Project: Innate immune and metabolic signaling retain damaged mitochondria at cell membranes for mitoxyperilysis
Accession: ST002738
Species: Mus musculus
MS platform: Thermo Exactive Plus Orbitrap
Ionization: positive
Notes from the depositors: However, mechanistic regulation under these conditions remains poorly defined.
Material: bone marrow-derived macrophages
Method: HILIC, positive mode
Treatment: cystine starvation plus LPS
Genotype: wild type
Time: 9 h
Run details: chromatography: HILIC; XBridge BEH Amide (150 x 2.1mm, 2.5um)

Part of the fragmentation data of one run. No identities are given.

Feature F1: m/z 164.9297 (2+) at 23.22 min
strong (>30%): 62.9819 164.9300
medium (5-30%): 69.0335 142.0350
weak (<5%): 57.0701 91.0544 91.0638 107.7509 119.0189 119.0853

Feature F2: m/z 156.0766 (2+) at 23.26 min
strong (>30%): 110.0712 150.9688
medium (5-30%): 70.9579 95.0603 111.9843 132.9582 156.0767
weak (<5%): 83.0602 88.9683 129.9948

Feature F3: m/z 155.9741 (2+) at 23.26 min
strong (>30%): 110.0712
medium (5-30%): 70.9578 95.0603 111.9843 132.9582 150.9688
weak (<5%): 88.9683

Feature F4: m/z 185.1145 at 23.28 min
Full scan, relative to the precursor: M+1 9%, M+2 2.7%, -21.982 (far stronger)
strong (>30%): 185.1147
weak (<5%): 55.9971 57.0701 68.9971 83.0853 95.9115 129.0180 129.0697 142.8552 178.8819

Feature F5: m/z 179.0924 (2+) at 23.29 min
strong (>30%): 59.0493 119.0855 137.0821 161.0960
medium (5-30%): 97.9196 98.9842 137.0688 162.4915 164.0406 184.5994

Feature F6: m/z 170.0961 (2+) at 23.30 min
strong (>30%): 170.0964
medium (5-30%): 92.0494 93.0572 111.0916 124.0869
weak (<5%): 68.0495 70.0651 109.0760 152.0706

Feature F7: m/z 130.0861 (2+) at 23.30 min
strong (>30%): 70.0651 84.0807 130.0862
medium (5-30%): 60.0558 71.0491 89.0596 112.0868
weak (<5%): 86.0058 88.0756

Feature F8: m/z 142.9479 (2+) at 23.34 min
strong (>30%): 97.1012 124.9375 125.1073 142.9480
medium (5-30%): 55.0545 69.0699 83.0854 97.0647 97.0760 125.0708

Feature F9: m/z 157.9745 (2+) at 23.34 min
strong (>30%): 116.9718 152.9691
medium (5-30%): 57.9350 93.9559 131.9954 134.9585 141.1466 170.9797
weak (<5%): 58.0653 175.9854

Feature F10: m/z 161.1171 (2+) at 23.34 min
strong (>30%): 72.0807 87.0440 144.1016
medium (5-30%): 57.0701 68.0495 79.0289 84.0808 119.0853 120.0554 133.0646

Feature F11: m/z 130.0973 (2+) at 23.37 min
strong (>30%): 70.0652 84.0807 130.0974
medium (5-30%): 60.0558 71.0491 72.0808 86.0059 89.0596 112.0869
weak (<5%): 88.0755

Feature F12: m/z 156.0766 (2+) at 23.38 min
strong (>30%): 110.0712 132.9582 150.9688
medium (5-30%): 70.9579 88.9684 95.0603 111.9843 156.0767
weak (<5%): 72.9371 129.9949

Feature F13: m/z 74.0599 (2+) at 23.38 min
strong (>30%): 74.0600
medium (5-30%): 56.0498 57.0337

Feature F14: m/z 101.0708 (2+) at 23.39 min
strong (>30%): 57.0701 59.0606
medium (5-30%): 53.0025 55.0545 56.0498 60.0446 101.0709
weak (<5%): 83.0604 84.0443

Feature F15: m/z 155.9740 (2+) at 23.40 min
strong (>30%): 110.0712 150.9688
medium (5-30%): 70.9579 88.9683 95.0603 111.9843 132.9582
weak (<5%): 155.9738

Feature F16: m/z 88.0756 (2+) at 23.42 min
strong (>30%): 70.0652 88.0756
weak (<5%): 60.0445 71.0491 71.0685 72.9980

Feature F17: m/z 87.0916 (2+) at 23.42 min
strong (>30%): 70.0652 87.0916
medium (5-30%): 59.0493 59.0606
weak (<5%): 69.0335

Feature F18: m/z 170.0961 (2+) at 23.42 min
strong (>30%): 170.0964
medium (5-30%): 92.0494 93.0572 111.0916 124.0869
weak (<5%): 59.0605 68.0496 70.0652 109.0760 152.0705

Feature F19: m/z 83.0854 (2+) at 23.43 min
strong (>30%): 55.0545
medium (5-30%): 56.0498 83.0854
weak (<5%): 53.0389

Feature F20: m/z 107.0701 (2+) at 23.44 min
strong (>30%): 89.0596
medium (5-30%): 63.0441
weak (<5%): 76.0004 79.0543 91.0541 94.8065 107.0702 112.7472 120.9967

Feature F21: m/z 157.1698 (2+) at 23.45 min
strong (>30%): 58.0654 140.1433 157.1699
medium (5-30%): 111.0076 111.0745
weak (<5%): 68.9971 70.0651 84.0807 139.0025

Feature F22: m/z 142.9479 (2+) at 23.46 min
strong (>30%): 83.0855 97.0759 97.1011 124.9375 125.1074 142.9481
medium (5-30%): 55.0545 59.0494 69.0700 125.0961

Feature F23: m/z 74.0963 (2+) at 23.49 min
strong (>30%): 74.0964
medium (5-30%): 56.0498 57.0338

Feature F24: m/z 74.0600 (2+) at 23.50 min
strong (>30%): 74.0600
medium (5-30%): 56.0498 57.0338

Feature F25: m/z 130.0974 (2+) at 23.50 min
strong (>30%): 70.0652 84.0807
medium (5-30%): 60.0558 71.0491 86.0058 89.0597 112.0868 130.0974
weak (<5%): 72.0808

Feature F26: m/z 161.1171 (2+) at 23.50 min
strong (>30%): 72.0808 87.0441
medium (5-30%): 57.0701 79.0291 84.0807 93.0446 133.0649 133.1013 144.1021
weak (<5%): 68.0495

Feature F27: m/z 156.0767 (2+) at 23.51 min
strong (>30%): 110.0713 150.9689
medium (5-30%): 70.9579 95.0603 111.9844 132.9583 156.0768
weak (<5%): 83.0603

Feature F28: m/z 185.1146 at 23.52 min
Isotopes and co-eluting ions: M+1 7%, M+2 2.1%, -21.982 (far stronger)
strong (>30%): 185.1149
medium (5-30%): 112.0757 129.0182
weak (<5%): 51.9119 68.9971 69.0698 76.9561 93.0700 95.0853 107.0857

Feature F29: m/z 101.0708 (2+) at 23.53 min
strong (>30%): 57.0701 59.0606
medium (5-30%): 53.0025 55.0545 56.0497 60.0446 101.0709
weak (<5%): 83.0603 84.0443

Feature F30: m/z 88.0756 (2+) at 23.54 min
strong (>30%): 70.0652 88.0756
weak (<5%): 60.0446 71.0491 71.0685 72.9981

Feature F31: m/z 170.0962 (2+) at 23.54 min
strong (>30%): 170.0964
medium (5-30%): 92.0494 93.0572 111.0916 124.0869
weak (<5%): 68.0495 70.0651 109.0760 152.0705

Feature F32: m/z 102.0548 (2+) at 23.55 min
strong (>30%): 56.0498
medium (5-30%): 57.0701 58.0735 59.0606 60.0446 74.0236 74.0600 84.0443 85.0648 102.0549

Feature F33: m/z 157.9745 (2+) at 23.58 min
strong (>30%): 116.9718 152.9692
medium (5-30%): 57.9351 75.9453 93.9558 98.9753 131.9954 134.9586 141.1468 170.9798

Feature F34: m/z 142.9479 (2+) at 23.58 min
strong (>30%): 97.1011 124.9374 142.9480
medium (5-30%): 55.0545 69.0700 83.0855 97.0760 109.1014 119.0189 125.1074

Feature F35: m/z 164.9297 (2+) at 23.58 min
strong (>30%): 62.9819 164.9300
medium (5-30%): 57.0700 69.0336
weak (<5%): 81.0697 119.0189 119.0854 123.0803 137.0295 142.0348

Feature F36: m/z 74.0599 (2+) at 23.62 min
strong (>30%): 74.0600
medium (5-30%): 56.0498 57.0338

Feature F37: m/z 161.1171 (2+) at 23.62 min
strong (>30%): 72.0808 87.0440 144.1019
medium (5-30%): 57.0701 84.0807 119.0190 119.0855 119.9675 119.9711 133.0648

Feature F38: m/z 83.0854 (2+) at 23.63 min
strong (>30%): 55.0545
medium (5-30%): 56.0498 83.0855
weak (<5%): 53.0389

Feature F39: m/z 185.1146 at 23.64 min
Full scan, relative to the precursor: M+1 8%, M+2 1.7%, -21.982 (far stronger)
strong (>30%): 185.1147
weak (<5%): 69.0700 80.9732 97.1013 107.0857 121.1013 129.0181 143.0853 157.1010 179.0356

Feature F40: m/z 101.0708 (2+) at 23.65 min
strong (>30%): 57.0701 59.0606
medium (5-30%): 53.0025 55.0545 56.0498 60.0446 101.0709
weak (<5%): 72.0808 83.0604 84.0444

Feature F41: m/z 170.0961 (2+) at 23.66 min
strong (>30%): 170.0964
medium (5-30%): 92.0494 93.0572 111.0916 124.0869
weak (<5%): 68.0496 70.0651 109.0760 112.0757 152.0705

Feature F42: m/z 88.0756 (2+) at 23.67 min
strong (>30%): 70.0652 88.0756
weak (<5%): 60.0446 71.0491 71.0685 72.9981

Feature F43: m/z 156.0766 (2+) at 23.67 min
strong (>30%): 110.0712 150.9688
medium (5-30%): 70.9579 95.0603 111.9843 132.9582 156.0767
weak (<5%): 72.9371 83.0602 129.9950

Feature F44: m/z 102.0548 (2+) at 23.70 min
strong (>30%): 56.0498
medium (5-30%): 57.0702 58.0735 59.0606 60.0446 74.0236 74.0600 84.0444 85.0648 102.0549

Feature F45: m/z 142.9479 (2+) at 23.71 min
strong (>30%): 83.0854 97.1011 124.9375 142.9480
medium (5-30%): 55.0544 97.0647 97.0759 125.0598 125.0962 125.1073

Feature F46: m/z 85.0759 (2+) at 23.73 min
strong (>30%): 85.0760
medium (5-30%): 58.0654 68.0496
weak (<5%): 56.0497 57.0701 67.0543 69.1646 82.9084 92.8919 101.7944

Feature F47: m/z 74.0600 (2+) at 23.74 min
strong (>30%): 74.0600
medium (5-30%): 56.0498 57.0338

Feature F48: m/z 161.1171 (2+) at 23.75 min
strong (>30%): 72.0807 84.0807 87.0440 133.0645 144.1019
medium (5-30%): 57.0701 59.0494 60.0445 105.0697 118.9671

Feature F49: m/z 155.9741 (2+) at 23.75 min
strong (>30%): 110.0712 132.9582 150.9688
medium (5-30%): 70.9579 88.9683 95.0603 111.9843 129.9949
weak (<5%): 72.9371 90.9476

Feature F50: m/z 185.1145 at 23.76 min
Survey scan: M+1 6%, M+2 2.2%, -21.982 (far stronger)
strong (>30%): 185.1147
medium (5-30%): 129.0182
weak (<5%): 57.0702 69.0699 81.0699 97.0646 97.1012 109.1010 141.0695 157.1016

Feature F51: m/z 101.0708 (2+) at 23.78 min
strong (>30%): 57.0701 59.0606
medium (5-30%): 53.0025 55.0545 56.0498 60.0446 101.0709
weak (<5%): 72.0808 83.0603 84.0443

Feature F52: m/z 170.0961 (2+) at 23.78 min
strong (>30%): 170.0964
medium (5-30%): 92.0494 93.0572 111.0916 124.0869
weak (<5%): 68.0495 70.0651 72.0807 109.0760 152.0706

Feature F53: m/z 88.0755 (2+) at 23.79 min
strong (>30%): 70.0652 88.0756
weak (<5%): 60.0446 71.0491 71.0685 72.9981

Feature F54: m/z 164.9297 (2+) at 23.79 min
strong (>30%): 62.9819 164.9299
medium (5-30%): 69.0335 119.0854
weak (<5%): 89.0594 95.0855 96.9952 109.1012 119.0188 142.0349

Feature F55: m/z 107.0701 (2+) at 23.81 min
strong (>30%): 89.0596
medium (5-30%): 91.0541

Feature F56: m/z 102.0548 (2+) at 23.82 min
strong (>30%): 56.0498
medium (5-30%): 57.0702 58.0735 60.0446 74.0600 84.0444 85.0647 102.0549
weak (<5%): 59.0606 74.0237

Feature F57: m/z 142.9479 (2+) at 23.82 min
strong (>30%): 83.0855 97.0760 97.1011 124.9375 142.9481
medium (5-30%): 55.0545 97.0649 119.0189 125.0962 125.1073

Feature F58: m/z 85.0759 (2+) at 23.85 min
strong (>30%): 85.0760
medium (5-30%): 58.0654 67.0543 68.0496
weak (<5%): 52.7790 56.0498 57.0701 59.4417 59.9226 68.7619

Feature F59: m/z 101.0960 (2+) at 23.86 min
strong (>30%): 55.0545 57.0701 59.0606
medium (5-30%): 53.0025 56.0497 60.0446 83.0603 84.0443
weak (<5%): 72.0807

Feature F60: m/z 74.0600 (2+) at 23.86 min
strong (>30%): 74.0600
medium (5-30%): 56.0498 57.0338

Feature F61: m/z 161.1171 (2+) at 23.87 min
strong (>30%): 72.0808 87.0440
medium (5-30%): 59.0606 84.0807 105.0698 119.0190 119.9673 133.0647 144.1019
weak (<5%): 119.0858

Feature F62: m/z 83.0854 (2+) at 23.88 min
strong (>30%): 55.0545
medium (5-30%): 56.0498 83.0855
weak (<5%): 53.0389

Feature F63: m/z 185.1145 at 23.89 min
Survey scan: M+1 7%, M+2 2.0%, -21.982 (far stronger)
strong (>30%): 185.1148
weak (<5%): 57.0701 69.0700 83.0853 87.0997 107.0853 121.1011 129.0180 143.0859 157.1011

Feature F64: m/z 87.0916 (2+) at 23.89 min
strong (>30%): 70.0651 87.0916
medium (5-30%): 59.0606
weak (<5%): 53.0388

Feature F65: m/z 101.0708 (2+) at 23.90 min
strong (>30%): 55.0545 57.0701 59.0606
medium (5-30%): 53.0025 56.0498 60.0446 84.0443 101.0709
weak (<5%): 72.0807 83.0602

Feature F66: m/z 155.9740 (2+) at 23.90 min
strong (>30%): 110.0712 150.9688
medium (5-30%): 70.9578 88.9684 95.0603 111.9844 132.9581
weak (<5%): 129.9952 155.9743

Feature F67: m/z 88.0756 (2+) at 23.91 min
strong (>30%): 70.0652 88.0756
weak (<5%): 60.0446 71.0491 71.0684 72.9981

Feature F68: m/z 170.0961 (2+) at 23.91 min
strong (>30%): 170.0963
medium (5-30%): 92.0494 93.0572 111.0916 124.0869
weak (<5%): 59.0605 68.0495 70.0651 109.0760 152.0706

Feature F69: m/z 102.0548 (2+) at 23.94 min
strong (>30%): 56.0497 84.0443
medium (5-30%): 57.0701 58.0735 60.0446 74.0600 102.0549
weak (<5%): 74.0236 85.0647

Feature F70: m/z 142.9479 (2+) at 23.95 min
strong (>30%): 55.0545 83.0854 97.0760 97.1011 124.9374 142.9480
medium (5-30%): 72.0444 84.0806 125.0961 125.1074

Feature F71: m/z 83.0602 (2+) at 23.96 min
strong (>30%): 55.0545 83.0603
medium (5-30%): 56.0498
weak (<5%): 53.0389

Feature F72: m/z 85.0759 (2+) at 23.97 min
strong (>30%): 85.0760
medium (5-30%): 58.0654 67.0542 68.0495
weak (<5%): 51.4179 56.0498 57.0701 57.5954 95.0003 103.7177

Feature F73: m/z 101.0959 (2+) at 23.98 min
strong (>30%): 57.0701 59.0606
medium (5-30%): 53.0025 55.0545 56.0497 60.0446 72.0807 84.0443
weak (<5%): 83.0603

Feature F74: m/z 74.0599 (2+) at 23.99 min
strong (>30%): 74.0600
medium (5-30%): 56.0498 57.0338

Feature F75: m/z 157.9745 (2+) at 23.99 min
strong (>30%): 116.9719 152.9692
medium (5-30%): 57.9351 93.9558 98.9753 131.9953 134.9585 170.9798
weak (<5%): 75.9453 175.9853

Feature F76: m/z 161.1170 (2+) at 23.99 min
strong (>30%): 72.0808 87.0440 133.0648
medium (5-30%): 57.0701 59.0606 84.0807 105.0698 119.0191 119.0856 144.1019

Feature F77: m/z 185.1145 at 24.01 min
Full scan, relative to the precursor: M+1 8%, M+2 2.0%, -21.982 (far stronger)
strong (>30%): 185.1148
medium (5-30%): 69.0699 107.0855 109.1012 121.1012
weak (<5%): 57.0702 83.0855 114.0874 125.0712 129.0184

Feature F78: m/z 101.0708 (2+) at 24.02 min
strong (>30%): 55.0545 57.0701 59.0606
medium (5-30%): 53.0025 56.0498 60.0446 84.0443 101.0709
weak (<5%): 72.0808

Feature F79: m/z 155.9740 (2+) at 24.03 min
strong (>30%): 110.0712 111.9843 132.9582 150.9688
medium (5-30%): 70.9579 72.9371 88.9684 90.9477 129.9950 155.9742

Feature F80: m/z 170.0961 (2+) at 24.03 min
strong (>30%): 170.0964
medium (5-30%): 92.0494 93.0572 111.0916 124.0869
weak (<5%): 59.0605 68.0495 70.0651 109.0758 152.0706

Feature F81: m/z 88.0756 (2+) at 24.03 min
strong (>30%): 70.0651 88.0756
weak (<5%): 60.0446 71.0491 71.0685 72.9981

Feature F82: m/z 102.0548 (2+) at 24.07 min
strong (>30%): 56.0498 84.0444
medium (5-30%): 57.0701 60.0446 74.0600 102.0549
weak (<5%): 58.0735 85.0648

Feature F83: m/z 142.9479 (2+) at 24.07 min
strong (>30%): 55.0545 83.0856 97.1011 119.0189 124.9375 142.9479
medium (5-30%): 72.0807 97.0647 97.0759 100.1121

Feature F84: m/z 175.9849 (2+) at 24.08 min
strong (>30%): 116.9718 133.9746 152.9691 175.9851
medium (5-30%): 60.0558 70.0651 71.0685 117.0739 131.9953 151.9851

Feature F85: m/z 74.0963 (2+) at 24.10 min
strong (>30%): 74.0964
medium (5-30%): 56.0497 57.0337

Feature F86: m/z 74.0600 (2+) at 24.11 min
strong (>30%): 74.0600
medium (5-30%): 56.0498 57.0338

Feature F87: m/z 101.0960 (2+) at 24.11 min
strong (>30%): 57.0701 59.0606
medium (5-30%): 53.0025 55.0545 56.0497 60.0446 84.0443
weak (<5%): 72.0807 83.0603

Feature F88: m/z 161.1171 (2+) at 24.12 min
strong (>30%): 72.0808 87.0440 133.0647
medium (5-30%): 57.0701 60.0446 84.0807 118.9673 119.0189 144.1018 155.9647

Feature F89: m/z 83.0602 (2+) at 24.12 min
strong (>30%): 55.0545 83.0603
medium (5-30%): 56.0497
weak (<5%): 53.0389

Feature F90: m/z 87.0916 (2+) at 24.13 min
strong (>30%): 70.0652 87.0917
medium (5-30%): 59.0606
weak (<5%): 59.0494

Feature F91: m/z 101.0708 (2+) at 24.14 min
strong (>30%): 55.0545 57.0702 59.0606
medium (5-30%): 53.0025 56.0498 60.0446 101.0709
weak (<5%): 72.0808 83.0603 84.0443

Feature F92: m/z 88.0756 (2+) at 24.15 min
strong (>30%): 70.0652 88.0756
weak (<5%): 60.0446 71.0491 71.0685 72.9981

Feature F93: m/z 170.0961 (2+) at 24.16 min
strong (>30%): 170.0964
medium (5-30%): 92.0494 93.0572 111.0916 124.0869
weak (<5%): 68.0495 70.0651 72.0808 109.0760 152.0706

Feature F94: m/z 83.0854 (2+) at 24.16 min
strong (>30%): 55.0545
medium (5-30%): 56.0498 83.0855
weak (<5%): 53.0025 53.0389

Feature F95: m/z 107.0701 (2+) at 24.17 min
strong (>30%): 89.0597
medium (5-30%): 63.0442
weak (<5%): 107.0704

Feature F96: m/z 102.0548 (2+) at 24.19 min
strong (>30%): 56.0498
medium (5-30%): 58.0735 60.0446 74.0601 84.0444 102.0549
weak (<5%): 57.0702 85.0647

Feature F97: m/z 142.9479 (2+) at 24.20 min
strong (>30%): 55.0545 83.0855 97.0758 97.1012 109.1011 124.9376 125.0961 142.9480
medium (5-30%): 59.0494 97.0648

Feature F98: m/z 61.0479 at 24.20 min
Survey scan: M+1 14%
strong (>30%): 61.0479
medium (5-30%): 61.0416

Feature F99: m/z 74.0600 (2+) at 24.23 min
strong (>30%): 74.0600
medium (5-30%): 56.0498 57.0338
weak (<5%): 59.0368

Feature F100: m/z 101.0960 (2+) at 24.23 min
strong (>30%): 57.0702 59.0606
medium (5-30%): 53.0026 55.0545 56.0498 60.0446
weak (<5%): 72.0808 84.0444

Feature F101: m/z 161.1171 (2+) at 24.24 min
strong (>30%): 72.0808 87.0441 133.0648
medium (5-30%): 57.0701 60.0446 84.0807 119.0189 119.0855 119.9675 144.1019

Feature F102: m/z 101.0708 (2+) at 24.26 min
strong (>30%): 57.0702 59.0606
medium (5-30%): 53.0025 55.0545 56.0498 60.0446 72.0808 101.0709
weak (<5%): 83.0604 84.0444

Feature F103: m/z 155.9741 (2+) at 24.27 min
strong (>30%): 110.0712 132.9582 150.9688
medium (5-30%): 70.9579 88.9684 95.0604 111.9843 129.9950
weak (<5%): 72.9371 90.9477

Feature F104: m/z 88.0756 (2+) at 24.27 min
strong (>30%): 70.0652 88.0756
weak (<5%): 60.0446 71.0492 71.0685 72.9981

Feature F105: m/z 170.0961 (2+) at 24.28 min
strong (>30%): 170.0964
medium (5-30%): 92.0494 93.0572 111.0916 124.0869
weak (<5%): 65.0387 70.0651 109.0759 152.0705

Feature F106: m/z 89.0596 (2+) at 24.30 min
strong (>30%): 89.0597
medium (5-30%): 58.0290 72.0444 72.0807
weak (<5%): 55.0545 71.0684 76.6614 94.0164 96.0004 103.7238

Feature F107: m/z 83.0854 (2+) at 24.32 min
strong (>30%): 55.0546
medium (5-30%): 53.0390 56.0498 83.0855

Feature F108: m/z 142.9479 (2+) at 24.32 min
strong (>30%): 55.0545 83.0855 97.0760 97.1012 124.9375 142.9479
medium (5-30%): 69.0700 72.0808 97.0648 119.0189

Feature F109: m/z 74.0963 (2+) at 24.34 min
strong (>30%): 74.0964
medium (5-30%): 56.0498 57.0338
weak (<5%): 59.0368

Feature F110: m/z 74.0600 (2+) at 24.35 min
strong (>30%): 74.0600
medium (5-30%): 56.0498 57.0338

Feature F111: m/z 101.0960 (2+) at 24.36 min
strong (>30%): 57.0702 59.0606
medium (5-30%): 53.0025 55.0545 56.0498 60.0446 72.0808
weak (<5%): 83.0603 84.0444

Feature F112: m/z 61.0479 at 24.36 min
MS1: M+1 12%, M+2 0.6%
strong (>30%): 61.0479
medium (5-30%): 61.0416

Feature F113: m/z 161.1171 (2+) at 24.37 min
strong (>30%): 72.0808 87.0441 133.0647
medium (5-30%): 57.0701 84.0807 105.0698 119.0190 119.0855 133.1013 144.1020

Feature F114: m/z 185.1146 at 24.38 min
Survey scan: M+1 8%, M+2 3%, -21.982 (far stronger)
strong (>30%): 185.1149
medium (5-30%): 69.0699 129.0183 157.1014
weak (<5%): 57.0701 83.0855 97.0647 121.1011 126.1105 133.0567

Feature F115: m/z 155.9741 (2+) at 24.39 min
strong (>30%): 110.0713 132.9582 150.9688
medium (5-30%): 70.9579 72.9372 88.9684 95.0604 111.9844 129.9949 155.9743

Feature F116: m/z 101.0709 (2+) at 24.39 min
strong (>30%): 55.0546 57.0702 59.0606
medium (5-30%): 53.0026 56.0498 60.0446 101.0710
weak (<5%): 72.0808 83.0603 84.0444

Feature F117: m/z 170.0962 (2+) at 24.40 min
strong (>30%): 170.0964
medium (5-30%): 92.0494 93.0572 111.0916 124.0869
weak (<5%): 70.0652 109.0760 152.0706

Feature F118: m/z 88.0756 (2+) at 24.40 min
strong (>30%): 70.0652 88.0756
weak (<5%): 60.0446 71.0492 71.0685 72.9980
